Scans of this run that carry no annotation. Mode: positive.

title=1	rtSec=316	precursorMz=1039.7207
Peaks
(104.106 : 163)
(184.074 : 289)
(502.332 : 73)
(520.340 : 1000)
(521.343 : 295)
(522.345 : 57)
(542.322 : 66)

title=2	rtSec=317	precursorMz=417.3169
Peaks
(95.082 : 82)
(106.049 : 391)
(116.034 : 233)
(119.083 : 83)
(123.116 : 112)
(135.118 : 167)
(145.060 : 1000)
(145.101 : 82)
(161.129 : 88)
(163.072 : 156)
(163.147 : 112)
(165.087 : 81)
(219.212 : 169)
(237.221 : 394)
(238.219 : 94)
(266.249 : 305)
(273.222 : 79)
(399.317 : 67)

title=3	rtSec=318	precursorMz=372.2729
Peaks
(95.086 : 149)
(103.053 : 125)
(107.048 : 100)
(123.044 : 1000)
(124.047 : 176)
(129.070 : 85)
(131.049 : 457)
(133.065 : 123)
(137.023 : 357)
(145.064 : 260)
(147.079 : 107)
(149.060 : 278)
(150.063 : 97)
(161.057 : 127)
(163.075 : 189)
(175.077 : 212)
(177.128 : 118)
(271.171 : 116)

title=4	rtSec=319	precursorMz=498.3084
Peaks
(95.086 : 42)
(98.984 : 115)
(106.051 : 29)
(109.100 : 75)
(144.081 : 114)
(145.082 : 25)
(155.013 : 130)
(165.089 : 74)
(173.022 : 150)
(239.236 : 58)
(313.274 : 1000)
(314.278 : 258)
(315.281 : 23)
(325.274 : 36)
(326.268 : 145)
(327.271 : 27)
(337.270 : 54)
(393.241 : 23)

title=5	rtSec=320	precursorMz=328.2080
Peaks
(103.054 : 389)
(104.059 : 35)
(105.035 : 22)
(107.085 : 35)
(112.075 : 27)
(119.086 : 21)
(129.071 : 33)
(131.048 : 1000)
(132.050 : 135)
(135.043 : 55)
(152.106 : 74)
(158.071 : 25)
(161.059 : 113)
(162.059 : 21)
(171.079 : 22)
(199.077 : 20)
(298.994 : 27)

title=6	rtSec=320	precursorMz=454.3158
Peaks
(95.085 : 51)
(98.982 : 49)
(109.101 : 42)
(135.081 : 21)
(137.060 : 20)
(155.010 : 187)
(214.119 : 21)
(239.237 : 42)
(257.246 : 112)
(258.254 : 26)
(282.277 : 58)
(283.280 : 30)
(313.274 : 1000)
(314.277 : 196)

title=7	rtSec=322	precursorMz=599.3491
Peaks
(95.084 : 57)
(98.983 : 23)
(121.101 : 27)
(137.133 : 25)
(149.134 : 27)
(155.011 : 176)
(163.148 : 24)
(173.023 : 44)
(247.244 : 35)
(261.039 : 44)
(265.255 : 54)
(288.155 : 26)
(335.079 : 41)
(339.290 : 1000)
(340.290 : 234)
(341.299 : 35)
(581.351 : 21)

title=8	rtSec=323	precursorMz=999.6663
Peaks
(173.134 : 322)
(187.150 : 522)
(189.163 : 310)
(191.142 : 300)
(191.178 : 588)
(201.162 : 567)
(203.180 : 509)
(235.133 : 628)
(391.302 : 356)
(409.310 : 292)
(419.296 : 261)
(435.288 : 388)
(437.305 : 1000)
(438.305 : 379)
(439.321 : 297)
(453.299 : 351)
(455.316 : 211)
(481.295 : 443)

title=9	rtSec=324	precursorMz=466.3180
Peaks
(107.088 : 51)
(135.116 : 67)
(145.096 : 67)
(151.074 : 354)
(152.076 : 55)
(155.009 : 128)
(163.076 : 49)
(173.097 : 50)
(191.107 : 117)
(196.062 : 73)
(205.120 : 86)
(275.153 : 63)
(294.254 : 50)
(294.280 : 155)
(295.280 : 59)
(325.275 : 1000)
(326.280 : 237)
(348.255 : 52)

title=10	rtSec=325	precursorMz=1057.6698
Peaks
(155.065 : 507)
(157.105 : 265)
(161.137 : 348)
(173.081 : 269)
(191.174 : 410)
(213.118 : 617)
(228.264 : 272)
(249.134 : 314)
(339.297 : 303)
(424.297 : 417)
(457.344 : 320)
(539.304 : 579)
(541.308 : 1000)
(542.313 : 600)
(579.271 : 331)
(621.299 : 710)
(743.912 : 276)
(1001.518 : 300)

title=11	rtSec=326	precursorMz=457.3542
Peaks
(98.984 : 611)
(119.086 : 140)
(121.105 : 158)
(131.086 : 171)
(149.096 : 211)
(155.010 : 1000)
(161.129 : 229)
(163.147 : 146)
(177.165 : 144)
(187.148 : 263)
(191.143 : 357)
(199.151 : 135)
(201.164 : 131)
(203.181 : 131)
(233.157 : 148)
(282.278 : 156)
(313.276 : 614)
(314.280 : 402)

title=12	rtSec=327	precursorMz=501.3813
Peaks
(98.985 : 172)
(119.086 : 155)
(124.998 : 144)
(159.122 : 183)
(163.062 : 234)
(184.070 : 1000)
(185.067 : 270)
(186.076 : 961)
(187.136 : 155)
(189.165 : 220)
(203.174 : 220)
(337.274 : 327)
(338.301 : 162)
(356.297 : 255)
(483.355 : 394)
(484.365 : 175)
(499.335 : 600)
(499.375 : 937)

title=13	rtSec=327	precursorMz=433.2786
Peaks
(135.116 : 149)
(147.116 : 231)
(161.131 : 177)
(165.092 : 537)
(171.115 : 120)
(174.095 : 94)
(174.134 : 103)
(175.112 : 109)
(199.153 : 115)
(214.941 : 90)
(255.215 : 103)
(273.230 : 93)
(331.224 : 1000)
(332.225 : 165)
(355.224 : 513)
(357.238 : 123)
(373.239 : 270)
(398.327 : 95)

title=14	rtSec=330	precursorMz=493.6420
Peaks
(98.975 : 80)
(107.084 : 52)
(116.985 : 82)
(125.000 : 64)
(144.081 : 109)
(163.151 : 63)
(165.092 : 288)
(177.006 : 174)
(179.073 : 65)
(184.074 : 1000)
(191.111 : 47)
(196.062 : 153)
(219.020 : 70)
(244.079 : 48)
(305.175 : 76)
(323.188 : 58)
(375.239 : 50)
(435.274 : 71)

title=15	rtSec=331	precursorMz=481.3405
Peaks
(122.074 : 84)
(137.092 : 70)
(149.094 : 146)
(150.101 : 86)
(161.125 : 87)
(165.090 : 1000)
(166.096 : 221)
(178.090 : 74)
(180.107 : 86)
(189.091 : 84)
(203.110 : 105)
(205.123 : 98)
(215.177 : 79)
(343.159 : 72)
(418.210 : 82)
(421.293 : 470)
(422.297 : 134)
(479.293 : 82)

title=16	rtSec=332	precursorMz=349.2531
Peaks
(91.053 : 161)
(98.973 : 1000)
(100.979 : 298)
(106.078 : 174)
(116.984 : 200)
(119.085 : 192)
(122.059 : 161)
(134.999 : 166)
(145.100 : 159)
(153.006 : 270)
(158.996 : 290)
(177.124 : 182)
(191.183 : 348)
(211.207 : 196)
(287.171 : 262)
(289.218 : 470)
(305.183 : 431)
(306.177 : 211)

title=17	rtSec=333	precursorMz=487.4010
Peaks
(90.047 : 76)
(109.100 : 184)
(136.061 : 70)
(137.132 : 113)
(149.093 : 101)
(155.006 : 211)
(184.075 : 208)
(196.061 : 176)
(205.166 : 69)
(213.955 : 86)
(215.034 : 69)
(313.274 : 1000)
(314.275 : 241)
(326.307 : 113)
(387.193 : 79)
(419.184 : 78)
(472.311 : 193)
(485.317 : 126)

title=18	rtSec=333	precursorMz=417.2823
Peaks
(93.067 : 393)
(95.083 : 262)
(105.070 : 357)
(121.100 : 218)
(145.099 : 220)
(147.115 : 700)
(165.089 : 272)
(173.131 : 238)
(213.167 : 260)
(222.107 : 244)
(255.210 : 746)
(315.228 : 1000)
(316.235 : 246)
(329.175 : 232)
(339.203 : 218)
(339.232 : 286)
(357.237 : 284)
(415.276 : 288)

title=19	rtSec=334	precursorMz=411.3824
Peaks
(123.115 : 53)
(130.084 : 60)
(133.103 : 49)
(136.932 : 50)
(147.082 : 77)
(147.116 : 60)
(149.097 : 1000)
(157.100 : 64)
(174.104 : 116)
(175.112 : 389)
(185.136 : 61)
(189.126 : 711)
(190.132 : 53)
(190.964 : 183)
(191.103 : 56)
(201.130 : 78)
(203.142 : 133)
(228.977 : 88)

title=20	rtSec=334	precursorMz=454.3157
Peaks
(95.085 : 22)
(98.984 : 22)
(155.009 : 36)
(239.237 : 33)
(282.279 : 189)
(283.283 : 39)
(313.273 : 1000)
(314.277 : 198)
(315.279 : 22)

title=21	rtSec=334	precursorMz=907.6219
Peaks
(198.050 : 28)
(216.065 : 60)
(282.279 : 61)
(313.273 : 1000)
(314.276 : 186)
(315.278 : 21)
(393.241 : 94)
(436.283 : 235)
(437.285 : 49)
(454.293 : 723)
(455.298 : 161)
(456.301 : 20)

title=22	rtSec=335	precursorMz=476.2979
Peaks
(109.099 : 39)
(120.966 : 68)
(137.096 : 42)
(165.091 : 552)
(190.966 : 49)
(195.003 : 243)
(196.058 : 44)
(205.124 : 53)
(308.943 : 84)
(313.273 : 550)
(314.279 : 110)
(353.267 : 50)
(415.221 : 152)
(416.225 : 39)
(433.233 : 1000)
(434.237 : 204)
(449.199 : 89)
(467.208 : 58)

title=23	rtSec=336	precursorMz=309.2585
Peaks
(79.053 : 122)
(81.069 : 268)
(91.053 : 352)
(92.055 : 72)
(93.069 : 536)
(95.084 : 1000)
(96.089 : 149)
(97.063 : 79)
(105.070 : 389)
(107.085 : 494)
(109.100 : 296)
(119.085 : 195)
(121.101 : 260)
(123.120 : 67)
(133.101 : 163)
(135.116 : 196)
(147.117 : 71)
(165.092 : 125)

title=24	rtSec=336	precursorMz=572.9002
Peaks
(95.088 : 39)
(154.937 : 40)
(184.074 : 60)
(190.964 : 162)
(210.968 : 40)
(228.980 : 184)
(246.988 : 135)
(270.988 : 46)
(411.185 : 47)
(431.188 : 155)
(432.185 : 47)
(449.196 : 1000)
(450.200 : 330)
(463.184 : 56)
(467.208 : 590)
(468.212 : 132)
(485.217 : 45)
(519.205 : 90)

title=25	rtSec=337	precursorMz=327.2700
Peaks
(79.054 : 134)
(81.070 : 171)
(91.053 : 465)
(93.070 : 621)
(95.085 : 1000)
(96.088 : 80)
(98.974 : 100)
(105.070 : 464)
(107.085 : 622)
(109.101 : 490)
(119.085 : 154)
(121.101 : 300)
(123.113 : 81)
(133.101 : 122)
(135.117 : 216)
(147.119 : 96)
(149.133 : 95)
(267.163 : 143)

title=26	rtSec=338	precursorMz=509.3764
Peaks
(98.976 : 360)
(109.101 : 194)
(116.987 : 214)
(134.995 : 132)
(153.005 : 133)
(158.993 : 161)
(175.025 : 114)
(192.110 : 374)
(265.149 : 190)
(305.180 : 244)
(307.156 : 1000)
(308.162 : 156)
(323.188 : 248)
(325.168 : 641)
(347.189 : 294)
(348.186 : 156)
(365.199 : 465)
(425.221 : 435)

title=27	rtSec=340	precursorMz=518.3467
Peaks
(104.107 : 306)
(146.981 : 208)
(184.074 : 49)
(313.274 : 270)
(314.278 : 68)
(415.225 : 33)
(459.247 : 1000)
(460.251 : 223)
(461.253 : 27)
(478.328 : 37)

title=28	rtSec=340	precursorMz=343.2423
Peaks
(93.071 : 341)
(104.108 : 264)
(155.080 : 233)
(184.075 : 333)
(195.082 : 573)
(223.074 : 417)
(224.076 : 201)
(251.078 : 360)
(298.308 : 1000)
(299.310 : 235)

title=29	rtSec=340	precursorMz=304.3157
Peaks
(91.054 : 700)
(92.058 : 59)
(95.084 : 82)
(105.068 : 161)
(107.087 : 80)
(109.102 : 59)
(119.085 : 62)
(121.100 : 154)
(133.100 : 201)
(145.100 : 67)
(147.116 : 77)
(149.131 : 74)
(159.116 : 86)
(161.133 : 53)
(173.134 : 102)
(189.162 : 100)
(212.237 : 1000)
(213.240 : 160)

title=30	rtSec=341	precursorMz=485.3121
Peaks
(98.984 : 56)
(155.011 : 108)
(173.022 : 55)
(239.236 : 40)
(257.248 : 26)
(313.273 : 1000)
(314.277 : 195)
(315.277 : 27)

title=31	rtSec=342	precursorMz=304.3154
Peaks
(91.054 : 683)
(92.058 : 131)
(107.081 : 50)
(119.086 : 64)
(121.100 : 116)
(133.100 : 48)
(136.932 : 34)
(145.100 : 27)
(147.111 : 29)
(154.941 : 31)
(159.121 : 47)
(173.133 : 30)
(189.162 : 61)
(190.964 : 69)
(212.237 : 1000)
(213.240 : 112)
(229.199 : 41)
(246.990 : 43)

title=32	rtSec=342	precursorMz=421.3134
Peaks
(93.067 : 215)
(109.102 : 273)
(110.071 : 210)
(128.071 : 564)
(137.068 : 212)
(137.097 : 296)
(146.081 : 963)
(151.077 : 403)
(156.078 : 251)
(165.093 : 1000)
(177.089 : 369)
(191.108 : 576)
(205.125 : 294)
(384.325 : 622)
(385.357 : 320)
(386.339 : 357)
(403.367 : 431)
(419.276 : 918)

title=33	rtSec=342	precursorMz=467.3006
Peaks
(95.083 : 31)
(98.986 : 33)
(133.105 : 29)
(149.096 : 1000)
(150.100 : 149)
(155.010 : 229)
(163.111 : 29)
(174.105 : 78)
(175.112 : 175)
(176.113 : 30)
(187.144 : 39)
(189.127 : 825)
(190.130 : 143)
(203.143 : 124)
(204.146 : 36)
(313.275 : 173)
(314.275 : 36)
(411.366 : 59)

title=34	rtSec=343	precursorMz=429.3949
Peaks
(95.087 : 43)
(106.051 : 39)
(121.100 : 52)
(133.099 : 31)
(137.059 : 56)
(145.061 : 102)
(149.096 : 1000)
(150.099 : 158)
(163.071 : 50)
(174.104 : 37)
(175.112 : 95)
(177.092 : 99)
(189.127 : 619)
(190.131 : 39)
(203.144 : 127)
(217.157 : 36)
(280.265 : 47)
(427.277 : 79)

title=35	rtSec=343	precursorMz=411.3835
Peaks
(119.084 : 26)
(121.102 : 58)
(145.098 : 45)
(147.115 : 45)
(149.096 : 591)
(150.101 : 56)
(157.104 : 46)
(161.094 : 35)
(163.113 : 27)
(174.104 : 73)
(175.113 : 265)
(187.109 : 28)
(189.128 : 1000)
(190.131 : 109)
(203.143 : 105)
(217.160 : 35)
(251.179 : 29)
(409.339 : 31)

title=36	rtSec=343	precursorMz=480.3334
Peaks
(95.085 : 81)
(109.103 : 55)
(121.101 : 73)
(125.133 : 54)
(135.117 : 42)
(144.082 : 48)
(147.093 : 65)
(149.095 : 48)
(149.130 : 59)
(165.091 : 852)
(166.092 : 84)
(173.135 : 48)
(189.129 : 48)
(205.124 : 66)
(308.301 : 90)
(339.289 : 1000)
(340.291 : 467)
(348.293 : 42)

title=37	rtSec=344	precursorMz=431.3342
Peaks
(121.100 : 121)
(133.103 : 109)
(135.120 : 107)
(145.061 : 376)
(147.115 : 108)
(149.094 : 1000)
(150.099 : 214)
(161.133 : 106)
(175.113 : 112)
(187.150 : 160)
(189.127 : 688)
(190.129 : 166)
(199.148 : 141)
(215.183 : 153)
(233.228 : 115)
(253.198 : 105)
(331.225 : 227)
(355.223 : 121)

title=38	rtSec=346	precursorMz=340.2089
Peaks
(103.053 : 366)
(105.070 : 55)
(112.075 : 650)
(131.049 : 1000)
(132.054 : 65)
(133.100 : 79)
(135.045 : 70)
(136.072 : 75)
(138.092 : 365)
(147.117 : 68)
(150.091 : 85)
(161.059 : 235)
(161.139 : 60)
(164.106 : 449)
(173.135 : 63)
(178.123 : 155)
(179.131 : 401)
(187.073 : 56)

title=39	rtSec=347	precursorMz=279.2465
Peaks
(79.055 : 149)
(81.069 : 254)
(91.053 : 139)
(93.070 : 236)
(95.085 : 1000)
(105.068 : 134)
(107.084 : 275)
(109.101 : 537)
(119.084 : 111)
(121.100 : 188)
(131.086 : 421)
(133.101 : 111)
(135.115 : 174)
(145.100 : 164)
(147.117 : 158)
(149.132 : 180)
(159.116 : 97)
(173.130 : 129)

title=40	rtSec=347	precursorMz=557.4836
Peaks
(109.100 : 429)
(119.085 : 842)
(131.084 : 547)
(133.101 : 484)
(145.100 : 545)
(161.132 : 824)
(173.132 : 571)
(175.147 : 740)
(187.148 : 546)
(201.165 : 431)
(217.197 : 420)
(231.215 : 489)
(279.229 : 483)
(303.229 : 443)
(317.249 : 727)
(521.433 : 1000)
(522.433 : 465)
(539.448 : 928)

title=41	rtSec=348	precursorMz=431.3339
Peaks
(106.050 : 398)
(107.086 : 107)
(116.032 : 125)
(135.117 : 118)
(145.061 : 1000)
(149.097 : 126)
(149.132 : 151)
(163.073 : 116)
(184.072 : 167)
(233.225 : 114)
(251.237 : 114)
(255.213 : 106)
(280.264 : 394)
(295.155 : 131)
(331.223 : 303)
(339.226 : 172)
(355.225 : 162)
(373.237 : 131)

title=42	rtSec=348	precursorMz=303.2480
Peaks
(91.053 : 606)
(93.069 : 182)
(95.081 : 126)
(105.070 : 214)
(107.087 : 334)
(109.101 : 133)
(119.085 : 182)
(121.101 : 293)
(145.101 : 154)
(147.116 : 158)
(159.118 : 117)
(161.132 : 248)
(173.133 : 114)
(189.160 : 136)
(212.236 : 1000)
(213.238 : 158)
(227.181 : 141)
(229.192 : 128)

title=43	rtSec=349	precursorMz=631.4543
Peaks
(145.102 : 27)
(184.076 : 27)
(257.157 : 29)
(317.178 : 156)
(318.190 : 39)
(319.220 : 108)
(333.155 : 36)
(333.241 : 219)
(334.249 : 29)
(335.189 : 1000)
(336.193 : 269)
(337.197 : 54)
(339.223 : 27)
(353.200 : 804)
(354.203 : 172)
(358.207 : 27)
(376.211 : 29)
(472.207 : 37)

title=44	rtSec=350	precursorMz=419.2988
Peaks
(95.088 : 138)
(101.026 : 94)
(109.101 : 209)
(122.063 : 100)
(133.101 : 192)
(164.106 : 108)
(165.090 : 293)
(317.176 : 153)
(317.242 : 231)
(335.189 : 1000)
(336.191 : 115)
(353.201 : 394)
(358.199 : 106)
(358.317 : 101)
(359.251 : 135)
(384.329 : 135)
(401.345 : 174)
(417.261 : 365)

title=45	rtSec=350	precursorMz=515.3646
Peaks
(83.088 : 27)
(97.066 : 25)
(152.153 : 32)
(176.128 : 25)
(257.164 : 26)
(335.196 : 38)
(340.293 : 42)
(343.222 : 35)
(459.254 : 34)
(479.316 : 98)
(480.314 : 26)
(489.292 : 36)
(495.343 : 30)
(497.325 : 1000)
(498.325 : 307)
(499.293 : 25)
(499.333 : 79)
(513.340 : 105)

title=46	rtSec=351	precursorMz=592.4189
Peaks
(115.082 : 50)
(122.025 : 49)
(140.084 : 38)
(154.097 : 32)
(157.071 : 31)
(157.097 : 114)
(158.081 : 82)
(171.128 : 46)
(175.119 : 64)
(182.091 : 118)
(199.120 : 291)
(200.099 : 41)
(217.130 : 1000)
(218.132 : 221)
(261.101 : 81)
(262.095 : 44)
(278.121 : 31)
(320.138 : 72)

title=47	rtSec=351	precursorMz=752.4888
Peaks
(162.023 : 96)
(165.092 : 292)
(166.093 : 30)
(179.049 : 518)
(180.050 : 41)
(181.046 : 24)
(233.060 : 161)
(234.061 : 29)
(245.060 : 20)
(291.064 : 27)
(308.092 : 1000)
(309.094 : 154)
(310.087 : 59)
(417.258 : 31)
(419.281 : 22)
(427.359 : 60)

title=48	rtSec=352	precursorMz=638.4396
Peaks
(109.101 : 47)
(134.059 : 1000)
(152.071 : 770)
(153.075 : 72)
(165.093 : 37)
(175.146 : 57)
(177.167 : 32)
(182.081 : 45)
(189.160 : 48)
(205.160 : 54)
(231.136 : 36)
(245.153 : 33)
(249.162 : 32)
(281.188 : 35)
(469.322 : 42)
(635.356 : 37)
(635.405 : 90)
(636.406 : 44)

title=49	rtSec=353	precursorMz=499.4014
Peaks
(104.103 : 96)
(135.119 : 145)
(165.093 : 105)
(184.074 : 1000)
(185.082 : 119)
(195.004 : 125)
(202.016 : 109)
(264.273 : 132)
(337.274 : 642)
(339.288 : 161)
(385.306 : 104)
(415.321 : 369)
(416.325 : 114)
(459.245 : 556)
(460.245 : 106)
(469.363 : 444)
(470.378 : 116)
(497.329 : 145)

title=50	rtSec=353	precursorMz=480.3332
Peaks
(95.086 : 33)
(98.985 : 31)
(107.085 : 29)
(109.101 : 37)
(121.101 : 40)
(137.093 : 35)
(155.011 : 33)
(164.084 : 30)
(165.091 : 691)
(166.096 : 67)
(173.024 : 28)
(205.122 : 36)
(265.252 : 52)
(308.294 : 258)
(309.297 : 47)
(339.289 : 1000)
(340.292 : 250)
(341.297 : 46)

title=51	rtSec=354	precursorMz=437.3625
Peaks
(105.068 : 232)
(119.087 : 207)
(133.102 : 289)
(149.134 : 226)
(159.115 : 212)
(173.133 : 324)
(175.147 : 447)
(187.148 : 262)
(189.164 : 1000)
(201.165 : 290)
(203.178 : 254)
(215.180 : 708)
(225.161 : 305)
(227.177 : 201)
(229.189 : 232)
(253.196 : 242)
(266.286 : 246)
(391.339 : 831)

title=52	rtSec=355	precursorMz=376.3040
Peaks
(107.049 : 69)
(107.086 : 23)
(109.103 : 27)
(111.046 : 20)
(123.043 : 1000)
(124.048 : 77)
(133.062 : 34)
(133.104 : 26)
(137.059 : 51)
(145.067 : 26)
(147.079 : 31)
(149.059 : 134)
(159.079 : 24)
(161.099 : 28)
(163.076 : 150)
(177.091 : 30)
(191.175 : 38)
(303.192 : 122)

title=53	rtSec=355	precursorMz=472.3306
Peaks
(98.983 : 22)
(132.045 : 24)
(134.058 : 103)
(153.042 : 43)
(160.039 : 82)
(165.091 : 41)
(178.050 : 451)
(179.053 : 60)
(196.061 : 1000)
(197.064 : 114)
(372.252 : 46)

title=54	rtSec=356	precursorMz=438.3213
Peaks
(155.011 : 34)
(266.284 : 1000)
(267.287 : 198)
(284.296 : 223)
(285.298 : 38)
(364.261 : 56)
(420.289 : 37)

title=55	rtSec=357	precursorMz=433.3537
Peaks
(107.084 : 167)
(119.085 : 154)
(121.101 : 180)
(145.102 : 182)
(147.118 : 271)
(159.117 : 152)
(161.134 : 274)
(173.133 : 168)
(175.148 : 178)
(187.147 : 261)
(189.163 : 476)
(253.199 : 208)
(271.210 : 198)
(273.221 : 194)
(283.243 : 412)
(289.217 : 1000)
(290.219 : 225)
(301.253 : 452)

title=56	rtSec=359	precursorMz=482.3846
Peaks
(86.096 : 49)
(98.985 : 24)
(104.106 : 767)
(105.109 : 45)
(124.999 : 159)
(144.080 : 42)
(165.092 : 123)
(184.073 : 1000)
(185.077 : 49)
(339.291 : 30)

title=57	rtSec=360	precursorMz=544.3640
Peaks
(104.106 : 309)
(146.981 : 212)
(176.993 : 23)
(184.075 : 24)
(339.290 : 180)
(340.293 : 36)
(441.238 : 21)
(485.264 : 1000)
(486.266 : 294)
(487.274 : 35)
(504.348 : 27)

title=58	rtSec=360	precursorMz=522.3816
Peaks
(86.096 : 23)
(104.106 : 157)
(124.999 : 52)
(184.073 : 1000)
(185.076 : 57)
(258.110 : 25)
(339.290 : 34)
(504.344 : 36)

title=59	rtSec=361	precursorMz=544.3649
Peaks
(104.106 : 271)
(146.982 : 188)
(339.289 : 176)
(340.293 : 44)
(441.239 : 22)
(485.264 : 1000)
(486.267 : 247)
(487.270 : 39)
(504.343 : 21)

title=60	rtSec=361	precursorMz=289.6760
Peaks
(104.104 : 281)
(124.999 : 406)
(164.990 : 133)
(178.917 : 132)
(184.073 : 1000)
(188.924 : 384)
(196.930 : 223)
(206.937 : 139)
(214.940 : 879)
(231.927 : 249)
(232.950 : 188)
(237.993 : 289)
(239.992 : 138)
(240.101 : 150)
(252.957 : 235)
(256.004 : 852)
(258.006 : 342)
(274.017 : 224)

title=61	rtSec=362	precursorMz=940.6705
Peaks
(104.106 : 238)
(184.073 : 20)
(485.264 : 599)
(486.267 : 148)
(487.270 : 33)
(522.354 : 40)
(544.336 : 1000)
(545.340 : 263)
(546.344 : 41)

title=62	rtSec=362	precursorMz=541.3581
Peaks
(86.095 : 31)
(104.106 : 386)
(144.081 : 183)
(146.982 : 203)
(184.073 : 75)
(240.101 : 24)
(339.225 : 33)
(339.290 : 251)
(340.293 : 29)
(379.316 : 44)
(380.322 : 22)
(441.238 : 31)
(475.214 : 61)
(485.263 : 1000)
(486.265 : 62)
(504.274 : 23)
(504.343 : 83)
(505.345 : 21)

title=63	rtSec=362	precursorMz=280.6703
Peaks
(95.088 : 117)
(104.107 : 436)
(112.991 : 107)
(124.999 : 202)
(130.999 : 96)
(136.931 : 124)
(149.011 : 144)
(154.944 : 195)
(162.947 : 172)
(172.954 : 277)
(180.957 : 194)
(184.074 : 1000)
(185.076 : 115)
(190.964 : 475)
(198.970 : 195)
(210.968 : 106)
(216.979 : 708)
(228.978 : 409)

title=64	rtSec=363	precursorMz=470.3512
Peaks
(85.028 : 1000)
(91.055 : 468)
(95.084 : 301)
(98.984 : 825)
(105.068 : 388)
(107.086 : 283)
(117.071 : 401)
(119.085 : 302)
(121.101 : 281)
(131.085 : 603)
(144.102 : 675)
(147.115 : 294)
(155.010 : 788)
(173.020 : 301)
(175.147 : 386)
(183.068 : 381)
(189.162 : 365)
(425.337 : 295)

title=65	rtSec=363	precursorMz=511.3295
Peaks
(95.085 : 37)
(97.103 : 22)
(98.983 : 89)
(109.101 : 39)
(121.099 : 27)
(123.118 : 22)
(135.115 : 38)
(149.132 : 25)
(155.011 : 158)
(173.022 : 62)
(184.073 : 43)
(247.058 : 21)
(247.240 : 25)
(265.254 : 74)
(339.289 : 1000)
(340.292 : 246)
(341.293 : 22)

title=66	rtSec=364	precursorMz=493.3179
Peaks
(98.985 : 254)
(104.108 : 132)
(107.087 : 82)
(121.099 : 139)
(124.999 : 97)
(135.117 : 122)
(155.010 : 963)
(156.042 : 86)
(165.092 : 357)
(176.991 : 139)
(184.075 : 292)
(196.061 : 139)
(202.053 : 237)
(219.082 : 112)
(265.255 : 244)
(339.286 : 1000)
(340.295 : 273)
(493.320 : 147)

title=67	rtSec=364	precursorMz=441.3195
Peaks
(95.084 : 399)
(97.067 : 397)
(109.100 : 367)
(121.105 : 338)
(147.115 : 480)
(149.097 : 311)
(151.071 : 321)
(159.116 : 461)
(161.129 : 321)
(165.095 : 1000)
(171.118 : 358)
(173.135 : 514)
(175.119 : 314)
(175.144 : 360)
(199.147 : 412)
(201.127 : 404)
(201.160 : 387)
(266.295 : 363)

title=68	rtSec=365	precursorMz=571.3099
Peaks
(112.076 : 200)
(166.122 : 119)
(192.102 : 481)
(201.054 : 409)
(225.056 : 193)
(251.070 : 149)
(255.067 : 140)
(310.143 : 429)
(311.145 : 137)
(336.160 : 309)
(338.139 : 435)
(345.113 : 236)
(373.106 : 375)
(374.113 : 141)
(401.100 : 219)
(458.194 : 241)
(486.191 : 1000)
(487.196 : 319)

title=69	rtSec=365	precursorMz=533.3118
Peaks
(140.066 : 58)
(142.121 : 88)
(176.992 : 345)
(184.075 : 123)
(195.004 : 1000)
(196.000 : 62)
(247.238 : 54)
(269.041 : 138)
(339.289 : 387)
(340.296 : 147)
(356.294 : 456)
(357.299 : 101)
(358.313 : 119)
(441.236 : 96)
(442.244 : 67)
(514.435 : 180)
(515.435 : 180)
(531.370 : 78)

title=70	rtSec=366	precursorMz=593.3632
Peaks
(180.102 : 406)
(181.105 : 73)
(299.143 : 21)
(301.154 : 1000)
(302.158 : 180)
(308.125 : 44)
(466.236 : 41)
(467.238 : 29)

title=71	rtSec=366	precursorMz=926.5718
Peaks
(143.118 : 158)
(171.113 : 228)
(203.140 : 160)
(211.144 : 131)
(274.085 : 210)
(343.146 : 234)
(371.139 : 816)
(372.142 : 147)
(456.226 : 302)
(484.223 : 1000)
(485.220 : 232)
(491.278 : 157)
(597.307 : 549)
(598.307 : 202)
(668.342 : 315)
(739.373 : 226)
(740.382 : 129)
(810.419 : 131)

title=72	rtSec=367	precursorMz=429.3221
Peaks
(107.086 : 117)
(145.101 : 154)
(147.117 : 140)
(165.128 : 141)
(173.096 : 189)
(181.123 : 166)
(185.133 : 244)
(199.147 : 117)
(229.159 : 327)
(249.162 : 119)
(267.174 : 385)
(285.186 : 253)
(295.205 : 147)
(297.220 : 176)
(315.232 : 272)
(393.277 : 359)
(411.289 : 1000)
(412.294 : 297)

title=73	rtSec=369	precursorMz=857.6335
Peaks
(229.159 : 50)
(279.206 : 26)
(297.223 : 91)
(298.223 : 25)
(303.197 : 29)
(315.231 : 305)
(316.234 : 64)
(393.279 : 46)
(411.288 : 292)
(412.292 : 89)
(429.300 : 1000)
(430.302 : 328)
(431.302 : 46)

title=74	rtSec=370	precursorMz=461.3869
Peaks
(107.087 : 121)
(109.100 : 101)
(119.082 : 79)
(133.096 : 80)
(149.097 : 80)
(161.097 : 77)
(161.131 : 77)
(165.092 : 1000)
(166.092 : 112)
(175.115 : 74)
(177.093 : 154)
(189.125 : 79)
(190.098 : 99)
(191.104 : 171)
(203.110 : 74)
(205.125 : 289)
(231.137 : 105)
(425.346 : 96)

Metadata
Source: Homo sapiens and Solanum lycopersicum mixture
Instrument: maXis
Preparation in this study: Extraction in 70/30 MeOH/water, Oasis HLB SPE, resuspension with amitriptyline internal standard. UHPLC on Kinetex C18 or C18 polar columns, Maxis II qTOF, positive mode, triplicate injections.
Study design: Benchmark dataset of defined mixtures of four extracts (NIST human serum, two human fecal samples, tomato seedling) at different ratios, run in triplicate. Three chromatographic conditions were run on a qTOF to test ordination methods.
Extract: 70/30 methanol/water, SPE Oasis HLB
Serum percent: 0
Material: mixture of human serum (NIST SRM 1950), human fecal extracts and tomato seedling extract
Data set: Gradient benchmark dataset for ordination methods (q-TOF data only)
